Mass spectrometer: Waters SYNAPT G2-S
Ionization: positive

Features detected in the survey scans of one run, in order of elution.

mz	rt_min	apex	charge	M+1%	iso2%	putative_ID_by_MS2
201.002	0.28	1.5e3	-	-	-
88.969	0.30	2.0e3	-	-	-
246.862	0.31	1.3e4	1	8	16
318.791	0.31	2.3e3	1	18	25
214.913	0.31	2.3e3	1	18	21
230.889	0.31	2.2e3	-	-	-
244.866	0.31	1.5e3	-	-	-
97.969	0.32	1.7e3	-	-	-
199.004	0.34	3.7e3	-	-	-
230.890	0.45	1.2e3	-	-	-
99.936	0.49	1.3e3	-	-	-
246.862	0.49	1.3e3	-	-	-
245.865	0.49	1.6e3	-	-	-
118.087	0.50	1.3e3	1	16	14
109.076	0.56	1.2e3	1	14	-
123.092	0.57	1.7e3	-	-	-
139.087	0.58	1.2e3	-	-	-
279.492	0.58	1.2e3	-	-	-
428.035	0.60	1.4e3	-	-	-
118.087	0.75	1.4e3	-	-	-
136.062	1.05	3.1e3	-	-	-
118.087	1.23	1.3e3	-	-	-
118.087	1.32	1.6e3	-	-	-
202.180	1.39	1.5e3	1	23	-
118.087	1.85	1.6e3	-	-	-
84.960	2.53	1.4e3	-	-	-
84.960	5.09	1.2e3	-	-	-
118.087	6.55	1.7e3	1	12	-
316.211	11.95	3.6e3	-	-	-
158.097	15.24	1.8e3	-	-	-
401.237	15.47	1.7e3	-	-	-
401.236	16.01	1.2e3	-	-	-
445.262	16.09	1.4e3	-	-	-
462.288	16.16	1.4e3	-	-	-
462.289	16.64	1.5e3	-	-	-
445.263	16.68	1.7e3	1	19	10
489.287	17.42	1.5e3	-	-	-
506.315	17.43	2.8e3	-	-	-
169.134	17.59	1.3e3	-	-	-
118.087	17.61	1.5e3	-	-	-
489.289	17.63	1.4e3	-	-	-
506.315	17.64	2.4e3	1	27	-
476.304	18.31	1.8e3	-	-	-
550.341	18.51	3.4e3	1	22	-
104.071	19.33	1.2e3	-	-	-
520.330	19.36	1.8e3	-	-	-
182.190	19.37	9.9e3	1	18	-
183.194	19.40	1.3e3	-	-	-
594.366	19.50	2.7e3	1	24	-
104.071	19.64	1.3e3	-	-	-
430.242	19.99	3.3e3	1	38	-
229.140	20.10	1.7e3	-	-	-
638.392	20.36	1.5e3	-	-	-
564.356	20.36	1.8e3	1	35	10
163.039	21.16	1.3e3	-	-	-
608.382	21.22	1.4e3	1	30	-
104.071	21.45	1.9e3	-	-	-
237.170	21.90	1.3e3	-	-	-
194.154	22.20	6.6e3	-	-	-
208.170	22.51	9.7e3	-	-	-
209.173	22.54	1.7e3	-	-	-
237.170	22.73	1.3e3	-	-	-
163.039	23.08	1.4e3	-	-	-
84.960	23.18	1.2e3	-	-	-
158.097	24.27	3.8e3	-	-	-	C11H12N+
194.154	24.34	1.3e3	1	20	-
208.170	24.35	1.4e3	-	-	-
307.201	24.42	1.6e3	-	-	-
226.180	24.87	3.9e3	-	-	-
248.162	24.93	1.5e3	-	-	-
286.958	25.06	2.6e3	-	-	-
284.960	25.07	2.7e3	-	-	-
286.958	25.30	2.5e3	-	-	-
209.154	25.38	2.8e3	1	17	-
84.960	25.91	1.3e3	-	-	-
171.120	26.06	1.4e3	-	-	-
628.881	26.31	1.3e3	-	-	-
198.049	26.32	2.1e3	-	-	-
196.052	26.33	6.6e3	1	15	-
277.040	26.36	1.6e3	-	-	-
628.378	26.39	1.8e3	-	-	-
212.164	26.45	2.0e3	-	-	-
194.154	26.50	8.4e3	-	-	-
642.378	26.54	1.2e3	-	-	-
672.903	26.55	1.3e3	-	-	-
650.901	26.57	1.5e3	-	-	-
672.404	26.59	2.4e3	2	72	-
437.255	26.60	1.6e3	-	-	-
650.898	26.61	1.8e3	2	61	-
448.607	26.62	1.2e3	3	55	-
442.931	26.64	1.8e3	-	-	-
641.879	26.64	1.6e3	-	-	-
422.579	26.70	1.7e3	-	-	-
642.379	26.71	1.3e3	2	42	-
650.893	26.75	3.0e3	-	-	-
641.881	26.75	1.4e3	1	43	-
422.914	26.76	1.3e3	-	-	-
651.395	26.77	1.2e3	-	-	-
628.379	26.77	1.9e3	2	61	-
171.119	26.77	1.7e3	-	-	-
650.392	26.78	4.5e3	-	-	-
694.918	26.78	1.2e3	-	-	-
428.255	26.78	1.2e3	-	-	-
694.414	26.81	1.4e3	-	-	-
663.886	26.83	1.3e3	-	-	-
457.937	26.84	1.2e3	-	-	-
575.430	26.87	1.5e3	1	20	-
437.925	26.90	1.6e3	-	-	-
443.269	26.91	1.6e3	-	-	-
694.918	26.92	2.5e3	-	-	-
457.941	26.92	2.3e3	-	-	-
451.930	26.94	2.9e3	-	-	-
463.282	26.95	2.4e3	3	58	-
442.931	26.96	4.0e3	-	-	-
84.960	26.96	1.2e3	-	-	-
452.265	26.96	1.7e3	-	-	-
695.421	26.97	1.5e3	-	-	-
458.275	26.97	1.3e3	-	-	-
673.411	27.01	1.8e3	2	47	-
437.589	27.01	2.7e3	3	45	-
673.406	27.01	2.1e3	-	-	-
443.599	27.03	1.2e3	-	-	-
663.892	27.04	2.8e3	-	-	-
477.955	27.04	1.7e3	-	-	-
672.405	27.04	8.2e3	2	66	-
620.364	27.06	1.9e3	-	-	-
448.606	27.07	2.4e3	3	66	-
650.901	27.08	1.3e3	-	-	-
443.265	27.08	3.6e3	-	-	-
437.255	27.09	4.3e3	1	12	-
443.268	27.14	1.6e3	-	-	-
650.391	27.15	2.6e3	2	63	-
663.895	27.18	1.2e3	-	-	-
664.891	27.20	1.6e3	-	-	-
472.949	27.21	1.3e3	-	-	-
716.437	27.23	1.6e3	-	-	-
664.390	27.23	3.1e3	-	-	-
466.606	27.24	2.2e3	-	-	-
452.602	27.25	1.3e3	-	-	-
477.956	27.25	2.9e3	-	-	-
716.931	27.26	2.4e3	2	43	-
483.632	27.26	1.5e3	3	102	-
472.615	27.27	2.7e3	-	-	-
478.291	27.27	2.5e3	-	-	-
118.087	27.28	1.3e3	-	-	-
463.281	27.28	4.2e3	-	-	-
466.938	27.28	1.4e3	-	-	-
466.942	27.29	1.9e3	-	-	-
633.864	27.29	1.4e3	-	-	-
478.625	27.29	1.2e3	3	58	-
642.377	27.29	4.0e3	-	-	-
451.930	27.31	5.5e3	3	78	-
695.420	27.31	2.7e3	-	-	-
458.274	27.31	2.1e3	-	-	-
468.955	27.32	1.4e3	3	83	-
633.861	27.32	1.2e3	-	-	-
642.877	27.38	2.7e3	2	41	-
463.616	27.39	3.0e3	-	-	-
458.275	27.39	2.1e3	-	-	-
492.966	27.40	1.2e3	-	-	-
685.904	27.40	2.5e3	2	99	-
457.606	27.40	6.5e3	3	68	-
468.957	27.40	1.6e3	-	-	-
694.418	27.41	7.9e3	2	74	-
463.949	27.41	1.4e3	-	-	-
487.293	27.41	1.3e3	-	-	-
442.930	27.42	1.5e3	-	-	-
672.912	27.43	1.2e3	2	73	-
620.364	27.43	1.4e3	1	27	-
133.086	27.43	1.3e3	-	-	-
472.611	27.44	1.3e3	-	-	-
486.955	27.52	2.1e3	-	-	-
672.911	27.54	1.2e3	-	-	-
437.588	27.54	1.2e3	-	-	-
738.944	27.55	1.4e3	-	-	-
487.290	27.55	2.2e3	-	-	-
665.392	27.55	1.5e3	-	-	-
481.281	27.55	1.5e3	3	85	-
477.956	27.56	4.1e3	-	-	-
686.403	27.56	2.9e3	2	44	-
171.120	27.56	1.6e3	-	-	-
498.308	27.58	2.0e3	-	-	-
472.950	27.62	2.3e3	3	43	-
632.472	27.62	1.4e3	-	-	-
466.940	27.64	3.5e3	3	47	-
707.917	27.64	1.8e3	-	-	-
421.650	27.64	1.4e3	3	73	-
716.932	27.64	4.3e3	-	-	-
478.291	27.64	4.0e3	-	-	-
483.966	27.64	1.8e3	-	-	-
631.971	27.64	1.7e3	1	42	-
664.891	27.65	4.0e3	-	-	-
466.605	27.67	5.2e3	-	-	-
716.430	27.71	6.6e3	1	28	-
577.363	27.71	4.5e3	2	58	-
478.626	27.71	1.9e3	-	-	-
655.877	27.71	1.6e3	-	-	-
612.849	27.71	1.5e3	2	39	-
472.281	27.71	6.6e3	3	88	-
694.419	27.71	2.2e3	-	-	-
477.957	27.72	4.9e3	-	-	-
664.389	27.72	5.8e3	-	-	-
237.170	27.72	3.2e3	-	-	-
104.071	27.73	5.3e3	-	-	-
483.631	27.73	2.1e3	-	-	-
717.432	27.73	1.6e3	-	-	-
236.167	27.76	1.8e4	-	-	-
642.878	27.76	1.2e3	2	59	-
457.608	27.77	1.6e3	3	113	-
655.881	27.78	1.2e3	-	-	-
457.604	27.79	1.4e3	3	128	-
633.863	27.79	1.2e3	-	-	-
590.334	27.79	1.2e3	-	-	-
481.281	27.87	3.6e3	-	-	-
716.940	27.87	1.3e3	-	-	-
457.942	27.89	1.6e3	-	-	-
486.957	27.90	5.5e3	3	99	-
739.442	27.90	1.3e3	-	-	-
492.632	27.91	4.8e3	3	101	-
738.443	27.92	4.4e3	-	-	-
664.897	27.92	1.3e3	2	60	-
498.307	27.92	3.2e3	3	90	-
677.890	27.92	1.9e3	-	-	-
625.847	27.92	1.2e3	-	-	-
481.616	27.93	3.0e3	3	44	-
590.864	27.94	1.4e3	2	63	-
437.257	27.94	1.2e3	3	58	-
634.862	27.95	3.7e3	-	-	-
457.938	27.95	1.8e3	3	61	-
686.402	27.95	5.9e3	2	73	-
599.377	27.95	8.9e3	2	57	-
738.945	27.95	3.0e3	2	48	-
481.283	27.95	2.7e3	-	-	-
635.366	27.97	1.9e3	-	-	-
634.361	28.00	6.5e3	1	17	-
209.201	28.00	2.6e3	1	19	-
507.976	28.00	1.6e3	-	-	-
612.348	28.05	2.2e3	1	27	-
457.943	28.05	1.6e3	-	-	-
699.902	28.06	1.3e3	-	-	-
507.307	28.07	4.5e3	3	83	-
501.631	28.07	4.0e3	3	76	-
512.983	28.07	3.9e3	3	60	-
760.456	28.07	2.3e3	2	71	-
495.956	28.07	2.1e3	3	82	-
708.415	28.08	4.8e3	2	71	-
664.395	28.08	1.4e3	-	-	-
656.374	28.09	9.9e3	2	62	-
451.931	28.10	1.5e3	3	106	-
612.353	28.10	1.5e3	-	-	-
528.326	28.10	1.4e3	-	-	-
621.389	28.11	7.7e3	2	65	-
657.376	28.11	2.3e3	-	-	-
647.860	28.11	1.7e3	-	-	-
522.650	28.11	1.3e3	-	-	-
527.657	28.13	2.6e3	3	92	-
589.427	28.13	1.2e3	-	-	-
604.834	28.14	2.1e3	-	-	-
516.302	28.14	1.7e3	-	-	-
472.616	28.15	2.2e3	-	-	-
521.982	28.16	2.9e3	3	99	-
467.271	28.16	1.6e3	-	-	-
782.968	28.16	1.2e3	-	-	-
516.308	28.16	2.9e3	-	-	-
582.319	28.16	1.3e3	-	-	-
669.871	28.16	1.3e3	1	41	-
700.899	28.17	2.2e3	-	-	-
782.468	28.17	1.4e3	2	57	-
604.332	28.18	4.4e3	-	-	-
730.427	28.18	3.3e3	2	57	-
536.658	28.20	1.8e3	3	94	-
643.903	28.20	4.2e3	-	-	-
516.641	28.20	2.1e3	-	-	-
144.139	28.20	1.8e3	-	-	-
522.320	28.21	1.9e3	-	-	-
669.875	28.21	1.8e3	-	-	-
678.387	28.22	1.0e4	2	56	-
542.333	28.22	2.7e3	3	59	-
481.946	28.22	1.4e3	-	-	-
643.402	28.23	6.0e3	1	29	-
730.433	28.23	2.0e3	-	-	-
468.225	28.23	1.6e3	1	25	-
552.293	28.23	1.2e3	-	-	-
626.345	28.24	6.5e3	2	68	-
127.112	28.24	2.4e3	-	-	-
530.982	28.24	1.5e3	3	93	-
752.439	28.24	1.5e3	-	-	-
133.086	28.24	1.3e3	-	-	-
557.006	28.27	1.6e3	3	79	-
700.399	28.28	7.2e3	2	68	-
574.303	28.28	2.0e3	-	-	-
566.425	28.30	2.0e3	2	57	-
537.323	28.30	1.4e3	-	-	-
752.940	28.30	1.3e3	-	-	-
648.358	28.31	8.7e3	2	59	-
665.415	28.31	4.6e3	1	20	-
722.914	28.31	3.5e3	-	-	-
701.402	28.31	2.2e3	-	-	-
679.395	28.31	1.7e3	-	-	-
692.376	28.32	1.2e3	-	-	-
687.427	28.32	3.1e3	2	66	-
722.412	28.34	3.9e3	1	39	-
318.278	28.34	2.6e3	1	22	-
626.854	28.34	1.7e3	-	-	-
531.312	28.34	1.2e3	-	-	-
196.052	28.36	1.3e3	-	-	-
496.618	28.36	1.3e3	-	-	-
596.315	28.37	2.6e3	2	52	-
744.424	28.37	2.4e3	2	72	-
483.124	28.37	1.8e3	1	23	-
516.971	28.38	1.2e3	-	-	-
670.371	28.39	6.3e3	2	71	-
709.444	28.39	2.0e3	2	64	-
671.371	28.39	1.8e3	-	-	-
596.324	28.39	1.5e3	-	-	-
709.438	28.40	2.0e3	2	62	-
692.383	28.41	5.2e3	2	68	-
618.329	28.41	2.9e3	2	87	-
687.431	28.41	1.4e3	-	-	-
517.303	28.41	1.3e3	-	-	-
622.966	28.41	4.5e3	2	89	-
714.893	28.41	1.4e3	1	26	-
731.453	28.41	1.2e3	2	78	-
693.388	28.43	1.4e3	2	46	-
640.342	28.44	3.0e3	2	74	-
311.268	28.44	3.5e3	1	25	-
714.396	28.44	2.9e3	2	76	-
670.869	28.44	2.0e3	-	-	-
662.355	28.47	2.3e3	2	66	-
736.409	28.47	1.5e3	2	68	-
192.138	28.48	4.3e3	1	16	-
468.224	28.48	1.8e3	1	39	-
648.412	28.48	1.6e3	-	-	-
328.210	28.48	1.4e3	-	-	-
679.508	28.52	2.3e3	2	75	-
684.369	28.52	1.9e3	2	82	-
692.440	28.52	1.6e3	-	-	-
308.185	28.53	2.9e3	1	25	-
163.075	28.56	2.9e3	1	18	-
105.034	28.56	1.7e3	-	-	-
491.369	28.56	1.2e3	-	-	-
261.109	28.56	7.0e3	1	17	-
208.169	28.57	6.6e3	1	14	-
706.383	28.57	1.7e3	2	82	-
310.201	28.57	6.9e3	1	25	-
102.092	28.57	2.1e3	-	-	-
209.117	28.57	1.8e3	-	-	-
194.154	28.59	3.0e3	1	16	-
257.165	28.60	1.3e3	-	-	-
439.098	28.61	1.3e3	-	-	-
309.209	28.62	1.4e3	-	-	-
251.162	28.63	1.9e3	1	28	-
282.205	28.63	1.5e3	1	30	-
325.140	28.63	1.7e3	-	-	-
149.024	28.66	1.3e4	1	10	-
163.039	28.66	2.8e4	1	9	1
133.029	28.66	1.3e3	-	-	-
468.224	28.67	2.6e3	-	-	-
135.044	28.67	1.2e3	-	-	-
254.138	28.69	2.8e3	-	-	-
332.182	28.69	2.1e3	1	29	-
198.990	28.69	1.7e3	-	-	-
451.197	28.69	1.3e3	-	-	-
180.980	28.70	1.8e3	-	-	-
473.179	28.71	1.4e3	1	20	-
281.102	28.73	2.1e3	1	13	-
280.190	28.75	3.8e3	-	-	-
210.185	28.78	7.0e3	-	-	-
158.154	28.78	3.6e3	-	-	-
223.217	28.78	3.1e3	-	-	-
237.146	28.78	1.3e3	-	-	-
308.185	28.80	3.4e3	-	-	-
342.226	28.80	3.3e3	1	30	-
209.164	28.83	1.0e4	-	-	-
536.217	28.83	1.6e3	-	-	-
137.096	28.83	1.2e3	-	-	-
456.261	28.85	4.7e3	-	-	-
237.185	28.85	2.5e3	-	-	-
255.158	28.85	1.4e3	-	-	-
93.070	28.85	1.2e3	-	-	-
226.180	28.88	7.4e3	1	19	-
266.172	28.88	4.3e3	-	-	-
439.234	28.88	3.5e3	1	26	14
311.115	28.88	3.0e3	-	-	-
180.175	28.88	2.4e3	-	-	-
163.148	28.88	1.4e3	-	-	-
223.169	28.88	1.4e3	-	-	-
282.242	28.88	1.3e3	-	-	-
293.173	28.88	1.2e3	-	-	-
198.186	28.90	1.2e3	-	-	-
84.960	28.92	1.6e3	-	-	-
294.205	28.93	9.3e3	-	-	-
238.180	28.93	5.4e3	-	-	-
282.204	28.93	5.2e3	1	20	-
421.223	28.93	5.0e3	1	24	20
175.148	28.93	2.8e3	-	-	-
193.159	28.93	2.4e3	-	-	-
228.196	28.93	1.9e3	-	-	-
242.211	28.93	1.5e3	-	-	-
351.176	28.93	1.4e3	-	-	-
